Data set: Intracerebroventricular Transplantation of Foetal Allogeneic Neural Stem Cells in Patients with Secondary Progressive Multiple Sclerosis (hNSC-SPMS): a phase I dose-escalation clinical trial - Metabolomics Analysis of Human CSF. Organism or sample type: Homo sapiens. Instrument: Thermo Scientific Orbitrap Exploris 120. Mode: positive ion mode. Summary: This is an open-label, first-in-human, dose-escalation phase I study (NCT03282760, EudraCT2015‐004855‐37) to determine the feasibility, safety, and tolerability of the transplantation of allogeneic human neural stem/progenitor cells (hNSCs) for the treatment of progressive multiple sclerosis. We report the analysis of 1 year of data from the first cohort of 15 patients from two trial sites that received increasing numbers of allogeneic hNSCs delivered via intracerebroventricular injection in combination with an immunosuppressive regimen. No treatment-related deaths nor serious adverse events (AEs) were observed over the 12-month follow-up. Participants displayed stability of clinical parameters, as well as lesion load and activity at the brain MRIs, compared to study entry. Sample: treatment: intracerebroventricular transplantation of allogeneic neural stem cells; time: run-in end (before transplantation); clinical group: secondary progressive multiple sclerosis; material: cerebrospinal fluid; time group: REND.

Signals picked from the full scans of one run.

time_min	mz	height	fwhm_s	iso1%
3.02	153.1135	5.5e4	4	-
3.02	95.0606	4.7e4	2	-
3.02	364.9307	3.5e4	8	-
3.02	99.0555	3.7e5	1	-
3.02	795.2040	8.5e4	4	77
3.02	245.2264	6.4e4	1	-
3.03	707.1695	1.6e5	3	-
3.03	775.1567	1.4e5	2	61
3.03	427.2206	4.5e4	22	-
3.03	391.3420	3.4e4	2	-
3.03	408.3685	1.7e5	2	22
3.03	261.1309	7.4e4	22	-
3.03	709.1679	6.0e4	1	-
3.03	790.2485	5.0e4	5	-
3.04	842.1560	5.8e4	4	-
3.04	695.0968	5.4e4	3	63
3.04	282.2792	5.6e5	1	17
3.04	455.3345	2.1e5	1	26
3.04	364.3422	9.8e4	2	20
3.04	686.1874	5.8e4	5	70
3.05	657.1119	6.7e5	2	57
3.05	725.0993	3.9e5	2	56
3.05	861.0739	1.2e5	2	56
3.05	640.1023	8.7e4	2	45
3.05	618.1535	7.3e4	2	52
3.05	929.0614	5.6e4	2	48
3.05	375.0634	4.5e4	2	75
3.05	507.0662	3.7e4	1	-
3.05	651.1040	3.5e4	2	60
3.05	354.5504	3.4e4	1	-
3.06	114.0735	4.1e5	2	4
3.06	523.0976	4.1e5	1	43
3.06	639.1016	1.3e5	2	-
3.06	579.1059	1.2e5	3	44
3.06	685.1873	1.1e5	4	-
3.06	613.1479	1.0e5	1	-
3.06	475.0035	7.4e4	1	30
3.06	325.2714	7.0e4	5	18
3.06	563.0745	7.0e4	1	59
3.06	546.1137	5.9e4	1	43
3.06	567.0612	5.8e4	1	52
3.06	793.0865	4.8e4	1	78
3.06	845.1134	1.3e5	3	72
3.06	840.1579	8.7e4	3	-
3.06	841.1576	7.8e4	4	-
3.06	764.1598	6.6e4	2	78
3.06	711.1278	5.0e4	1	58
3.06	573.1473	8.3e4	2	39
3.06	769.1148	4.5e4	2	60
3.06	568.1917	3.4e4	2	-
3.07	113.0711	4.4e5	1	-
3.07	644.1902	2.9e5	1	50
3.07	83.0605	2.0e5	1	-
3.07	702.2141	9.3e4	5	68
3.07	671.2207	4.1e4	2	-
3.07	672.2214	3.3e4	1	-
3.07	665.1196	4.0e4	1	-
3.08	708.1701	9.1e4	5	-
3.08	871.1803	5.0e4	3	-
3.08	111.0204	1.3e5	15	-
3.08	545.4028	4.5e4	2	-
3.08	242.9255	4.2e4	11	-
3.08	406.9527	4.1e4	12	-
3.09	575.1057	8.2e4	5	41
3.09	692.8352	6.4e4	6	-
3.09	432.9180	4.3e4	12	-
3.09	614.1430	1.8e5	2	56
3.09	98.5122	1.7e5	22	-
3.09	695.0966	1.1e5	2	67
3.09	760.8225	4.8e4	5	-
3.09	724.3623	3.8e4	5	50
3.10	702.8640	3.0e5	6	-
3.10	83.0605	2.0e5	1	-
3.10	420.8851	1.7e5	11	-
3.10	352.8976	1.3e5	12	-
3.10	126.1027	1.2e5	2	-
3.10	744.8524	9.6e4	5	-
3.10	501.3766	9.3e4	2	30
3.10	101.0712	9.0e4	1	-
3.10	163.0978	7.9e4	2	-
3.10	97.0762	7.5e4	2	-
3.10	110.0715	6.9e4	3	-
3.10	153.1135	5.8e4	5	-
3.10	422.8821	5.4e4	11	-
3.10	659.2878	5.1e4	1	-
3.10	165.1135	3.9e4	8	-
3.10	282.2791	2.1e5	2	22
3.10	556.8602	9.3e4	11	-
3.10	354.8947	4.6e4	11	-
3.11	608.8773	2.7e5	11	-
3.11	387.1326	2.4e5	1	21
3.11	838.8387	1.5e5	5	-
3.11	369.1219	7.7e4	2	-
3.11	723.3607	6.4e4	5	-
3.11	624.8476	6.0e4	6	-
3.11	294.9390	6.6e5	12	5
3.11	634.8765	2.7e5	11	-
3.11	472.9021	2.6e5	11	-
3.11	431.9173	1.1e5	12	-
3.11	474.9401	4.9e4	11	-
3.11	110.5218	4.0e4	5	-
3.11	676.8646	8.0e4	5	-
3.11	284.9101	4.4e4	11	-
3.12	515.1024	3.8e5	2	31
3.12	503.1223	3.1e5	1	22
3.12	488.8727	1.3e5	11	-
3.12	522.2045	1.3e5	1	38
3.12	237.0801	1.2e5	2	-
3.12	567.1159	1.2e5	2	42
3.12	498.1662	1.1e5	1	-
3.12	218.9197	1.1e5	12	-
3.12	597.1168	7.6e4	2	51
3.12	449.1141	7.0e4	1	-
3.12	567.8922	5.3e4	5	-
3.12	484.1050	4.7e4	1	-
3.12	243.9417	3.3e4	12	-
3.12	429.0888	2.9e5	2	30
3.12	540.8897	2.9e5	11	11
3.12	845.1134	2.8e5	2	-
3.12	846.1139	2.5e5	2	82
3.12	408.3086	2.3e5	1	25
3.12	413.3239	1.8e5	2	-
3.12	840.1578	1.7e5	2	-
3.12	841.1581	1.5e5	1	82
3.12	376.3186	1.5e5	2	22
3.12	226.1802	1.1e5	2	-
3.12	228.1958	6.9e4	2	-
3.12	171.1492	5.8e4	22	-
3.12	354.3366	3.7e4	1	-
3.13	80.0495	6.1e5	14	4
3.13	110.0202	4.9e5	22	-
3.13	447.0998	4.8e5	1	29
3.13	69.0446	1.2e5	2	-
3.13	182.9851	1.1e5	20	-
3.13	906.8264	8.6e4	5	-
3.13	537.0692	7.2e4	2	43
3.13	80.9479	4.1e4	2	-
3.13	250.1777	3.4e4	2	-
3.13	67.0416	3.3e4	2	-
3.13	469.0813	1.5e5	2	34
3.14	523.3219	7.3e4	1	-
3.14	415.3419	4.2e4	2	-
3.14	450.3790	3.6e4	2	-
3.14	113.0711	4.8e5	1	-
3.14	124.0870	3.3e5	1	-
3.14	83.0605	3.2e5	1	-
3.14	99.0555	2.9e5	2	-
3.14	87.0918	2.0e5	1	-
3.14	101.0711	8.4e4	1	-
3.15	369.2975	1.6e5	2	-
3.15	871.2030	5.0e4	3	-
3.15	859.1637	1.4e5	1	64
3.15	709.1488	2.3e5	2	51
3.15	703.4550	1.1e5	3	45
3.15	858.1851	6.7e4	2	53
3.15	857.1854	6.3e4	2	-
3.15	698.4997	3.5e4	3	69
3.16	704.1931	3.4e4	1	52
3.17	627.1192	6.4e4	5	50
3.17	905.0802	3.9e4	1	65
3.17	521.2036	6.3e5	2	34
3.17	763.0840	8.2e4	2	52
3.18	620.0989	3.6e5	2	-
3.18	614.1431	2.5e5	2	53
3.18	621.0955	2.4e5	2	35
3.18	597.1167	8.9e4	2	41
3.19	770.8514	1.8e5	5	-
3.19	408.3085	1.3e5	2	25
3.19	228.1958	7.2e4	2	-
3.19	244.1908	5.1e4	2	-
3.19	226.1802	3.9e4	2	-
3.19	777.2334	4.1e4	5	-
3.20	571.1680	2.1e5	2	48
3.20	880.8272	3.6e4	5	-
3.20	703.8674	3.5e4	11	-
3.20	87.0918	1.1e5	1	-
3.21	781.1883	2.9e5	4	63
3.21	776.2327	6.3e4	5	-
3.21	110.5218	3.8e4	2	-
3.21	649.1457	3.4e4	2	-
3.21	566.8889	4.6e5	12	-
3.21	363.9298	8.8e4	12	35
3.21	542.9278	3.5e4	11	-
3.22	906.8262	8.2e4	5	-
3.22	635.1480	6.3e4	11	49
3.22	490.8694	4.6e4	11	-
3.22	83.0605	1.7e5	1	-
3.22	635.0726	1.7e5	2	51
3.22	87.0918	1.0e5	1	-
3.23	642.1745	5.0e4	2	50
3.23	597.1166	4.8e4	3	-
3.24	579.1059	4.7e4	4	43
3.24	845.1130	4.6e4	2	63
3.24	521.2036	1.5e5	1	28
3.24	495.1287	5.5e4	6	-
3.25	99.0555	2.0e5	3	-
3.25	83.0605	2.0e5	2	-
3.25	87.0918	1.1e5	2	-
3.25	859.1647	5.3e4	3	67
3.26	341.3051	5.3e5	2	20
3.26	140.0683	1.2e5	2	-
3.26	248.1475	5.6e4	2	24
3.26	630.1745	3.8e5	2	55
3.26	703.1173	3.2e5	2	54
3.26	657.1127	1.7e5	2	59
3.26	639.1012	1.7e5	2	45
3.26	725.0993	1.1e5	2	50
3.26	473.1467	8.5e4	5	21
3.26	479.3709	5.9e4	2	35
3.26	567.0615	4.7e4	2	39
3.26	861.0740	4.0e4	2	57
3.26	153.1135	3.6e4	3	-
3.27	785.0660	1.1e5	2	57
3.27	717.0787	8.9e4	2	53
3.27	595.1372	7.0e4	2	61
3.27	114.0734	4.0e4	2	-
3.27	853.0536	3.7e4	2	67
3.27	763.0841	4.0e5	2	56
3.27	655.1041	1.3e5	1	52
3.27	163.0978	7.0e4	2	-
3.27	778.2120	5.0e4	1	63
3.27	179.0927	4.4e4	1	-
3.27	673.1152	4.2e4	1	41
3.27	718.1723	3.5e4	1	-
3.28	783.1672	2.2e5	2	58
3.29	422.8820	3.7e4	2	-
3.29	488.8727	8.8e4	2	-
3.29	703.8677	4.5e4	1	-
3.29	702.2139	7.1e4	2	-
3.29	521.2034	4.0e4	1	-
3.29	567.8923	3.8e4	1	-
3.29	845.1137	3.5e4	1	-
3.30	614.1437	4.3e5	2	-
3.31	643.2108	1.0e5	3	-
3.31	429.0889	2.5e5	3	-
3.31	167.0554	2.3e5	2	-
3.31	322.0777	1.6e5	3	-
3.32	299.0617	3.2e5	3	-
3.32	691.1093	3.1e5	2	-
3.32	619.1278	2.9e5	2	51
3.32	80.0370	2.6e5	5	-
3.32	249.0585	1.8e5	3	-
3.32	190.0714	1.7e5	2	-
3.32	617.1412	9.0e4	2	-
3.32	617.1213	4.5e5	3	-
3.32	281.0518	2.4e5	2	-
3.32	149.0449	1.6e5	3	-
3.32	207.0322	1.5e5	3	-
3.32	373.0807	1.4e5	3	-
3.33	356.0688	6.3e5	2	-
3.33	357.0671	5.4e5	2	28
3.33	242.0738	2.5e5	2	-
3.33	693.1063	2.1e5	2	-
3.33	225.0428	1.8e5	2	-
3.33	158.4125	1.7e5	2	-
3.33	375.0952	1.7e5	2	-
3.33	73.0464	1.1e5	2	-
3.33	449.1134	1.0e5	2	-
3.33	618.1268	5.6e5	2	-
3.33	651.1225	4.9e5	4	41
3.33	374.0975	3.3e5	3	-
3.33	579.1237	3.2e5	3	-
3.33	264.0902	3.2e5	2	-
3.33	308.0257	3.2e5	3	-
3.33	642.2109	1.8e5	3	-
3.33	598.1351	9.7e4	1	-
3.33	769.1252	5.9e5	3	56
3.33	654.2105	3.5e5	3	-
3.33	79.0290	1.2e5	5	-
3.34	519.1390	2.9e5	3	35
3.34	615.1428	1.5e5	1	-
3.34	447.0996	1.3e5	2	-
3.35	595.1375	3.1e5	4	52
3.35	69.0447	2.0e5	2	-
3.35	579.1059	6.9e4	1	-
3.35	707.1693	5.5e5	2	51
3.35	114.0735	3.7e5	2	-
3.35	775.1568	3.6e5	2	57
3.35	667.1768	2.6e5	4	60
3.35	88.1122	9.4e4	2	-
3.35	141.9586	6.0e4	1	-
3.35	165.1135	5.4e4	3	-
3.36	729.1516	9.5e4	2	42
3.36	688.1622	4.5e4	1	-
3.36	696.1149	3.3e4	1	-
3.36	853.1338	9.5e4	1	45
3.36	808.2227	7.7e4	1	80
3.36	914.1965	6.2e4	2	-
3.36	807.1288	4.6e4	2	-
3.36	857.2070	3.8e4	2	-
3.36	105.9537	3.5e4	2	-
3.36	689.1613	3.4e4	2	-
3.37	693.1178	1.7e5	2	-
3.37	745.1543	1.1e5	2	57
3.37	671.1355	3.9e4	1	-
3.37	113.0711	4.5e5	1	-
3.37	83.0605	4.4e5	1	-
3.37	124.0870	3.8e5	1	-
3.37	163.0978	1.6e5	2	-
3.37	101.0711	7.9e4	1	-
3.37	179.0927	6.8e4	4	-
3.37	161.0822	4.7e4	2	-
3.37	136.0482	3.6e4	3	-
3.37	166.0975	3.3e4	2	-
3.38	99.0555	4.2e5	1	-
3.38	87.0918	1.9e5	1	-
3.38	919.1523	6.2e4	5	-
3.38	95.0605	4.4e4	2	-
3.38	108.0684	3.6e4	2	-
3.38	140.0683	2.1e5	2	-
3.38	917.1530	1.1e5	5	-
3.38	248.1476	8.5e4	2	-
3.38	80.9479	4.2e4	3	-
3.38	386.2751	6.2e4	2	48
3.38	826.4994	3.7e4	2	59
3.38	565.4295	3.6e4	2	-
3.39	381.2976	5.9e5	2	24
3.39	739.6067	1.5e5	2	43
3.39	449.2852	5.5e4	2	26
3.39	341.3051	3.2e5	2	24
3.40	797.3795	1.4e5	6	61
3.40	859.1642	9.9e4	1	73
3.40	871.3983	7.9e4	4	65
3.40	845.1133	2.1e5	2	68
3.41	124.0871	5.6e5	2	6
3.41	99.0555	5.4e5	2	-
3.41	113.0711	4.5e5	2	-
3.41	619.0986	3.7e5	2	49
3.41	123.0792	2.1e5	1	-
3.41	614.1432	1.7e5	1	44
3.41	806.2443	9.2e4	1	65
3.41	805.1494	8.7e4	2	69
3.41	840.1573	8.0e4	1	58
3.41	95.0605	7.0e4	1	-
3.41	701.1378	5.5e4	3	62
3.41	82.0526	4.8e4	1	-
3.41	804.2274	3.7e4	1	65
3.41	160.0743	3.4e4	1	-
3.41	167.0927	3.3e4	1	-
3.41	800.1422	7.5e4	2	-
3.41	655.1329	4.8e4	4	-
3.41	802.1403	3.5e4	2	41
3.42	83.0605	5.0e5	2	-
3.42	87.0918	2.3e5	2	-
3.42	101.0712	1.2e5	2	-
3.42	686.1826	3.6e5	3	58
3.42	691.1380	3.3e5	3	58
3.43	649.1246	2.8e5	4	56
3.44	83.0605	4.5e5	1	-
3.44	124.0871	4.0e5	1	-
3.44	87.0918	1.9e5	1	-
3.44	559.0955	1.1e5	2	46
3.44	101.0712	1.0e5	1	-
3.45	521.1184	3.4e4	2	34
3.45	145.9855	1.3e5	8	-
3.46	83.0605	3.2e5	1	-
3.47	124.0870	4.1e5	1	-
3.47	113.0711	3.7e5	2	-
3.47	626.2159	1.6e5	4	-
3.47	631.1715	1.6e5	4	-
3.47	585.1472	3.7e4	2	-
3.47	693.1174	2.6e5	3	60
3.47	859.1323	3.8e4	2	66
3.48	685.1872	4.0e4	5	-
3.48	627.2162	8.1e4	4	-
3.48	632.1720	8.0e4	4	-
3.48	688.1619	5.6e4	3	-
3.48	690.1596	3.5e4	2	39
3.49	83.0605	1.9e5	2	-
3.49	882.2613	8.3e4	5	49
3.49	689.1620	4.3e4	3	-
3.49	107.0606	4.0e4	3	-
3.49	805.1495	5.0e4	2	56
3.49	782.2097	4.3e4	2	-
3.50	799.1413	1.1e5	2	77
3.50	87.0918	1.0e5	2	-
3.50	788.1627	1.0e5	2	-
3.50	746.1546	4.5e4	6	-
3.50	925.1738	5.4e4	4	68
3.51	880.2633	1.3e5	6	83
3.51	879.1683	8.0e4	5	68
3.51	747.1521	3.6e4	5	-
3.51	817.1938	2.4e5	5	75
3.51	745.1544	6.5e4	7	-
3.51	863.1809	5.4e4	5	45
3.51	878.2464	4.6e4	5	-
3.52	873.1596	3.9e4	6	-
3.53	671.1357	4.6e4	2	45
3.55	725.1621	6.9e4	2	-
3.55	718.2088	3.3e4	2	-
3.56	83.0605	1.0e5	3	-
3.56	781.1888	3.7e5	4	79
3.56	780.1914	2.2e5	2	-
3.56	776.2327	8.1e4	5	60
3.56	594.1584	5.2e4	3	-
3.56	807.1288	3.9e4	2	73
3.57	103.9555	7.0e4	12	-
3.57	727.1431	4.1e4	2	-
3.57	111.0919	5.4e4	3	-
3.58	284.2948	7.3e4	2	-
